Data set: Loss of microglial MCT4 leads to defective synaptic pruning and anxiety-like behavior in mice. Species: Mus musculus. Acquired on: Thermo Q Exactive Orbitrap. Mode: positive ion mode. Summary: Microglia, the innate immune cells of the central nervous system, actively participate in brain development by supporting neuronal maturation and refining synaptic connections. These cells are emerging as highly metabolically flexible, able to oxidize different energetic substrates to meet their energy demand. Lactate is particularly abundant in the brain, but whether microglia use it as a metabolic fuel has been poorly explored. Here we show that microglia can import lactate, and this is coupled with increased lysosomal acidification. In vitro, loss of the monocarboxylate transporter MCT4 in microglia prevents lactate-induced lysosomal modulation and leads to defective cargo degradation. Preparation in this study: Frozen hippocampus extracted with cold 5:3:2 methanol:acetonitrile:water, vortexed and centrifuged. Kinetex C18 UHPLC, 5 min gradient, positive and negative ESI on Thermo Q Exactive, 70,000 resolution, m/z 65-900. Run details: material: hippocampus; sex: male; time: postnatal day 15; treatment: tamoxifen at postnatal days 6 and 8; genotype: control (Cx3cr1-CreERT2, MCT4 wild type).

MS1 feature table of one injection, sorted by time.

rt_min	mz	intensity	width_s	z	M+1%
0.67	96.922	1.8e5	2	-	-
0.68	408.090	7.4e5	2	-	-
0.68	261.994	5.5e5	3	-	-
0.68	326.995	3.7e5	2	-	-
0.68	408.033	3.2e5	2	-	-
0.68	452.009	3.1e5	2	-	-
0.68	218.972	1.6e5	3	-	-
0.68	320.960	1.5e5	3	-	-
0.68	332.095	7.3e5	2	-	-
0.68	102.066	3.2e5	2	-	-
0.68	402.056	2.4e5	4	-	-
0.69	140.507	6.9e5	2	-	-
0.69	158.961	3.4e5	3	-	-
0.69	237.956	3.3e5	2	-	-
0.69	386.051	3.1e5	3	-	-
0.69	75.055	2.9e5	5	-	-
0.69	394.074	1.9e5	2	-	-
0.69	325.043	7.5e5	7	-	-
0.69	386.026	6.8e5	1	-	-
0.69	141.066	5.3e5	2	-	-
0.69	151.938	2.1e5	4	-	-
0.69	313.029	1.5e5	5	-	-
0.70	474.069	3.8e5	2	-	-
0.70	97.029	3.3e5	7	-	-
0.70	231.098	3.2e5	1	-	-
0.70	134.027	2.6e5	1	-	-
0.70	496.107	2.5e5	3	-	-
0.70	173.034	1.5e5	5	-	-
0.70	145.097	7.1e5	1	-	-
0.70	233.059	6.9e5	1	-	-
0.70	282.120	6.8e5	1	-	-
0.70	119.036	6.6e5	1	-	-
0.70	224.128	5.8e5	2	-	-
0.70	157.010	5.8e5	4	-	-
0.70	95.013	5.7e5	1	-	-
0.70	187.108	5.2e5	1	-	-
0.70	233.113	5.2e5	2	-	-
0.70	196.013	5.2e5	1	-	-
0.70	242.087	5.1e5	3	-	-
0.70	189.040	4.9e5	3	-	-
0.70	387.010	4.8e5	2	-	-
0.70	265.085	4.7e5	1	-	-
0.70	385.129	4.4e5	1	-	-
0.70	261.145	4.3e5	1	-	-
0.70	245.161	4.3e5	1	-	-
0.70	278.125	4.3e5	1	-	-
0.70	193.068	4.2e5	1	-	-
0.70	655.154	4.2e5	1	-	-
0.70	76.021	4.1e5	1	-	-
0.70	85.029	4.0e5	2	-	-
0.70	124.053	4.0e5	7	-	-
0.70	449.110	3.7e5	2	-	-
0.70	213.123	3.6e5	1	-	-
0.70	487.025	3.5e5	1	-	-
0.70	148.043	3.3e5	1	-	-
0.70	163.054	3.1e5	1	-	-
0.70	174.088	2.9e5	2	-	-
0.70	77.021	2.8e5	2	-	-
0.70	410.107	2.7e5	1	-	-
0.70	427.109	2.7e5	1	-	-
0.70	568.121	2.7e5	2	-	-
0.70	490.073	2.5e5	2	-	-
0.70	290.134	2.5e5	1	-	-
0.70	189.087	2.4e5	2	-	-
0.70	233.150	2.3e5	1	-	-
0.70	613.160	2.3e5	1	-	-
0.70	406.991	2.3e5	1	-	-
0.70	355.973	2.2e5	1	-	-
0.70	245.113	2.1e5	1	-	-
0.70	144.102	1.8e5	1	-	-
0.70	215.139	1.7e5	2	-	-
0.70	166.015	1.7e5	3	-	-
0.70	210.128	1.3e5	70	-	-
0.71	262.165	6.1e5	1	-	-
0.71	305.098	5.5e5	2	-	-
0.71	173.042	5.4e5	2	-	-
0.71	177.523	4.7e5	4	-	-
0.71	245.077	4.2e5	2	-	-
0.71	256.103	3.9e5	2	-	-
0.71	260.992	3.8e5	3	-	-
0.71	195.521	3.8e5	3	-	-
0.71	406.007	3.6e5	2	-	-
0.71	390.034	3.3e5	2	-	-
0.71	162.022	3.1e5	1	-	-
0.71	113.071	3.0e5	5	-	-
0.71	362.011	3.0e5	2	-	-
0.71	261.539	2.8e5	2	-	-
0.71	354.989	2.6e5	2	-	-
0.71	224.077	2.2e5	3	-	-
0.71	149.526	2.0e5	2	-	-
0.71	459.987	2.0e5	2	-	-
0.71	236.977	1.9e5	2	-	-
0.71	397.987	1.6e5	2	-	-
0.71	277.032	4.4e5	2	-	-
0.71	405.023	2.8e5	3	-	-
0.71	221.004	2.2e5	3	-	-
0.71	113.000	2.1e5	5	-	-
0.71	90.008	1.6e5	3	-	-
0.71	229.032	1.6e5	3	-	-
0.71	352.055	1.4e5	3	-	-
0.71	212.053	1.3e5	3	-	-
0.72	243.027	6.9e5	6	1	17
0.72	225.016	5.1e5	8	-	-
0.72	127.039	4.3e5	5	-	-
0.72	265.951	4.3e5	4	-	-
0.72	131.930	4.0e5	4	-	-
0.72	183.989	3.7e5	2	-	-
0.72	235.993	3.3e5	2	-	-
0.72	253.008	3.0e5	7	-	-
0.72	207.005	2.5e5	4	-	-
0.72	153.066	2.4e5	3	-	-
0.72	170.961	2.2e5	4	-	-
0.72	389.050	1.6e5	3	-	-
0.72	436.085	1.5e5	3	-	-
0.72	170.011	1.4e5	4	-	-
0.72	302.018	1.4e5	2	-	-
0.72	339.057	1.1e5	2	-	-
0.72	220.019	6.2e5	4	-	-
0.72	213.983	6.2e5	3	-	-
0.72	140.011	6.0e5	7	-	-
0.72	284.134	3.4e5	3	-	-
0.72	109.029	2.6e5	5	-	-
0.72	163.956	2.4e5	4	-	-
0.72	215.980	2.3e5	3	-	-
0.72	243.074	1.8e5	4	-	-
0.72	156.984	1.7e5	2	-	-
0.72	242.525	1.7e5	4	-	-
0.72	367.150	1.6e5	2	-	-
0.72	368.978	1.4e5	9	-	-
0.72	318.945	1.4e5	4	-	-
0.72	84.058	1.2e5	7	-	-
0.72	120.966	1.2e5	3	-	-
0.72	75.064	1.2e5	5	-	-
0.72	260.008	1.1e5	2	-	-
0.73	261.037	6.1e5	5	-	-
0.73	236.972	1.4e5	6	-	-
0.73	166.026	1.2e5	5	-	-
0.73	123.058	5.7e5	2	-	-
0.73	91.028	5.0e5	4	-	-
0.73	222.012	2.0e5	6	-	-
0.73	133.927	1.5e5	4	-	-
0.73	193.029	1.4e5	5	-	-
0.73	140.996	1.3e5	7	-	-
0.73	191.022	1.2e5	4	-	-
0.73	106.023	1.2e5	3	-	-
0.73	139.503	8.5e4	5	-	-
0.74	177.958	3.3e5	33	-	-
0.74	97.969	2.2e5	13	-	-
0.74	162.034	1.3e5	5	-	-
0.74	301.996	1.0e5	4	-	-
0.74	140.002	8.6e4	2	-	-
0.74	94.012	7.8e4	5	-	-
0.74	131.011	7.6e4	4	-	-
0.74	270.933	7.5e4	2	-	-
0.74	152.030	7.1e4	2	-	-
0.75	173.985	7.5e5	6	-	-
0.75	88.076	5.7e5	14	-	-
0.75	158.013	4.4e5	6	-	-
0.75	355.983	3.1e5	6	-	-
0.75	126.537	2.5e5	9	-	-
0.75	130.018	2.4e5	5	-	-
0.75	160.006	2.4e5	4	-	-
0.75	90.009	2.4e5	4	-	-
0.75	278.064	2.2e5	6	-	-
0.75	171.006	1.8e5	7	-	-
0.75	229.907	1.6e5	3	-	-
0.75	239.936	1.6e5	17	-	-
0.75	202.029	1.4e5	3	-	-
0.75	305.001	1.4e5	4	-	-
0.75	349.934	1.2e5	8	-	-
0.75	98.036	1.0e5	3	-	-
0.75	353.006	1.0e5	9	-	-
0.75	152.541	8.7e4	3	-	-
0.75	83.517	6.8e4	7	-	-
0.75	153.091	6.4e4	4	-	-
0.75	142.948	2.7e5	7	-	-
0.75	209.984	1.5e5	4	-	-
0.75	110.016	1.3e5	3	-	-
0.75	106.520	1.0e5	4	-	-
0.75	190.029	8.6e4	3	-	-
0.75	124.040	8.1e4	2	-	-
0.75	93.034	6.5e4	2	-	-
0.75	212.012	6.3e4	5	-	-
0.76	340.011	1.6e5	5	-	-
0.76	153.034	1.4e5	3	-	-
0.76	401.989	5.9e4	3	-	-
0.76	134.040	6.0e5	6	-	-
0.76	86.026	5.0e5	6	-	-
0.76	104.964	3.0e5	8	-	-
0.76	123.051	2.7e5	8	-	-
0.76	291.907	1.7e5	6	-	-
0.76	225.956	1.6e5	5	-	-
0.76	116.986	1.2e5	6	-	-
0.76	154.984	1.0e5	10	-	-
0.76	202.485	7.4e4	5	-	-
0.76	419.989	6.6e4	4	-	-
0.76	137.000	6.0e4	4	-	-
0.77	95.031	2.3e5	5	-	-
0.77	110.016	1.2e5	10	-	-
0.77	187.058	6.6e4	3	-	-
0.77	199.009	6.2e4	1	-	-
0.78	102.039	6.5e4	4	-	-
0.78	195.968	3.9e5	33	-	-
0.78	182.029	2.0e5	6	-	-
0.78	154.997	1.3e5	6	-	-
0.78	232.961	1.1e5	7	-	-
0.78	271.916	9.6e4	4	-	-
0.78	176.499	9.4e4	8	-	-
0.78	98.515	9.4e4	3	-	-
0.78	275.935	8.1e4	6	-	-
0.78	178.992	7.4e4	3	-	-
0.78	170.509	5.6e4	2	-	-
0.79	229.975	4.5e5	7	-	-
0.79	106.539	3.3e5	6	-	-
0.79	123.060	2.8e5	8	-	-
0.79	222.504	2.3e5	13	-	-
0.79	444.000	2.2e5	9	-	-
0.79	235.031	1.9e5	7	-	-
0.79	168.013	1.2e5	11	-	-
0.79	288.942	1.2e5	12	-	-
0.79	76.076	1.0e5	7	-	-
0.79	328.915	7.9e4	4	-	-
0.79	235.960	7.5e4	5	-	-
0.79	113.968	6.8e4	4	-	-
0.79	113.017	6.7e4	3	-	-
0.79	128.987	5.6e4	3	-	-
0.80	242.536	1.0e5	3	-	-
0.80	223.523	1.0e5	8	-	-
0.80	122.974	9.9e4	8	-	-
0.80	190.988	8.2e4	9	-	-
0.80	222.023	7.6e4	3	-	-
0.80	261.918	5.7e4	2	-	-
0.80	172.977	7.0e5	13	-	-
0.80	214.003	2.5e5	11	-	-
0.80	428.028	1.2e5	5	-	-
0.80	448.979	1.1e5	6	-	-
0.80	243.017	9.2e4	7	-	-
0.80	393.018	8.3e4	3	-	-
0.80	315.943	7.4e4	8	-	-
0.80	238.000	6.0e4	3	-	-
0.81	90.009	1.8e5	4	-	-
0.82	346.038	9.5e4	5	-	-
0.82	182.979	7.0e4	4	-	-
0.82	351.059	6.6e4	7	-	-
0.82	164.991	6.3e4	5	-	-
0.82	613.160	1.8e5	3	-	-
0.82	214.518	1.3e5	10	-	-
0.82	326.056	1.1e5	2	-	-
0.82	308.110	1.0e5	4	-	-
0.82	308.106	8.6e4	2	-	-
0.82	281.990	8.4e4	7	-	-
0.82	352.055	8.4e4	3	-	-
0.82	233.059	8.0e4	2	-	-
0.82	281.528	7.7e4	5	-	-
0.82	656.138	6.9e4	2	-	-
0.82	459.987	6.2e4	2	-	-
0.82	76.021	5.6e4	2	-	-
0.82	289.034	5.1e4	3	-	-
0.83	136.005	1.4e5	4	-	-
0.83	254.045	1.2e5	5	-	-
0.83	524.103	9.8e4	5	-	-
0.83	334.043	9.5e4	4	-	-
0.83	182.528	8.4e4	4	-	-
0.83	166.991	5.0e4	2	-	-
0.83	199.017	1.2e5	6	-	-
0.83	311.979	1.2e5	9	-	-
0.83	269.006	8.7e4	7	-	-
0.83	151.062	7.6e4	2	-	-
0.83	125.516	7.5e4	2	-	-
0.83	228.991	6.6e4	4	-	-
0.84	255.029	6.4e5	6	1	9
0.84	405.023	5.0e5	2	1	18
0.84	213.018	4.1e5	4	-	-
0.84	327.952	2.9e5	10	-	-
0.84	203.996	2.9e5	3	-	-
0.84	389.051	2.9e5	3	-	-
0.84	123.060	2.6e5	3	-	-
0.84	373.085	2.0e5	3	-	-
0.84	295.066	1.6e5	3	-	-
0.84	246.019	1.6e5	5	-	-
0.84	230.009	1.5e5	11	-	-
0.84	218.024	1.5e5	3	-	-
0.84	188.023	1.5e5	4	-	-
0.84	181.006	1.2e5	3	-	-
0.84	427.005	1.2e5	2	-	-
0.84	200.041	8.6e4	4	-	-
0.84	395.068	8.5e4	2	-	-
0.84	137.525	8.3e4	6	-	-
0.84	104.053	8.1e4	4	-	-
0.84	198.028	5.6e4	2	-	-
0.84	487.027	5.0e4	1	-	-
0.84	195.029	5.6e5	2	2	13
0.84	115.029	4.9e5	3	-	-
0.84	185.984	4.0e5	9	-	-
0.84	211.039	2.9e5	10	1	15
0.84	153.041	2.5e5	4	-	-
0.84	170.013	2.4e5	3	-	-
0.84	106.023	1.8e5	3	-	-
0.84	149.033	1.7e5	3	-	-
0.84	320.007	1.3e5	3	-	-
0.84	274.972	1.1e5	6	-	-
0.84	231.990	1.0e5	5	-	-
0.84	275.980	1.0e5	3	-	-
0.84	242.502	1.0e5	2	-	-
0.84	156.518	1.0e5	4	-	-
0.84	220.507	9.8e4	2	-	-
0.84	318.999	9.5e4	2	-	-
0.84	283.962	8.7e4	8	-	-
0.84	152.521	8.5e4	4	-	-
0.84	190.003	8.5e4	7	-	-
0.84	304.034	8.2e4	2	-	-
0.84	290.045	8.2e4	3	-	-
0.84	178.060	8.2e4	4	-	-
0.84	193.002	7.8e4	5	-	-
0.84	103.521	7.3e4	2	-	-
0.84	205.029	7.1e4	2	-	-
0.84	397.097	7.0e4	2	-	-
0.84	578.022	7.0e4	4	-	-
0.84	190.964	6.9e4	5	-	-
0.84	173.034	6.5e4	3	-	-
0.84	243.990	5.1e4	2	-	-
0.85	135.003	4.2e5	9	-	-
0.85	113.035	2.0e5	4	-	-
0.85	216.018	1.9e5	4	-	-
0.85	297.962	1.8e5	6	-	-
0.85	174.992	1.7e5	4	-	-
0.85	349.118	1.4e5	5	-	-
0.85	260.008	1.1e5	5	-	-
0.85	230.983	1.1e5	4	-	-
0.85	245.077	8.8e4	3	-	-
0.85	248.149	8.3e4	4	-	-
0.85	114.009	7.4e4	3	-	-
0.85	326.016	7.2e4	2	-	-
0.85	183.042	6.6e4	2	-	-
0.85	233.113	6.5e4	3	-	-
0.85	156.024	6.2e4	2	-	-
0.85	301.034	5.6e4	4	-	-
0.85	177.007	5.2e4	3	-	-
0.85	196.973	4.5e4	2	-	-
0.86	212.946	1.5e5	3	-	-
0.86	152.002	1.1e5	9	-	-
0.86	174.034	1.0e5	9	-	-
0.86	111.023	7.1e4	9	-	-
0.86	234.928	6.3e4	3	-	-
0.86	173.001	6.2e4	7	-	-
0.86	268.104	2.3e5	4	-	-
0.86	331.915	1.1e5	9	-	-
0.86	113.960	9.7e4	9	-	-
0.87	238.000	6.9e4	3	-	-
0.87	120.966	6.8e4	5	-	-
0.87	117.066	5.8e4	56	-	-
0.87	115.964	1.7e5	5	-	-
0.87	212.053	9.5e4	6	-	-
0.88	154.059	2.1e5	10	-	-
0.88	215.016	1.4e5	10	-	-
0.88	183.986	1.1e5	2	-	-
0.88	203.223	7.5e4	17	-	-
0.88	196.009	6.5e4	9	-	-
0.88	170.033	5.4e4	3	-	-
0.88	90.008	1.8e5	3	-	-
0.88	287.980	1.0e5	10	-	-
0.88	229.032	9.6e4	7	-	-
0.88	100.024	5.2e4	17	-	-
0.88	115.979	4.2e4	16	-	-
0.88	128.071	4.1e4	5	-	-
0.89	178.495	5.8e4	5	-	-
0.89	222.023	4.4e4	4	-	-
0.90	154.942	6.1e4	16	-	-
0.91	136.076	5.0e5	6	1	9
0.91	211.941	4.4e5	29	-	-
0.91	90.008	2.3e5	5	-	-
0.91	123.044	2.1e5	6	-	-
0.91	136.048	1.6e5	10	-	-
0.91	121.966	8.0e4	10	-	-
0.91	191.022	6.0e4	4	-	-
0.91	141.953	4.8e4	4	-	-
0.91	112.021	4.8e4	3	-	-
0.91	210.061	4.8e4	4	-	-
0.91	151.938	4.6e4	6	-	-
0.91	437.134	4.4e4	3	-	-
0.91	172.153	4.1e4	4	-	-
0.91	159.113	4.0e4	4	-	-
0.91	275.935	3.3e4	3	-	-
0.92	165.055	3.5e5	6	-	-
0.92	100.033	2.2e5	52	-	-
0.92	126.987	1.6e5	27	-	-
0.92	190.071	1.4e5	5	-	-
0.92	119.049	1.3e5	6	-	-
0.92	213.979	4.4e4	6	-	-
0.92	227.201	3.8e4	3	-	-
0.92	326.057	3.4e4	3	-	-
0.92	147.044	1.0e5	6	-	-
0.92	289.927	4.9e4	4	-	-
0.94	328.084	9.7e4	8	-	-
0.94	252.990	6.0e4	7	-	-
0.94	181.032	9.5e4	6	-	-
0.94	172.953	7.0e4	14	-	-
0.94	343.045	4.1e4	4	-	-
0.95	88.023	7.3e5	18	-	-
0.95	359.017	1.4e5	9	-	-
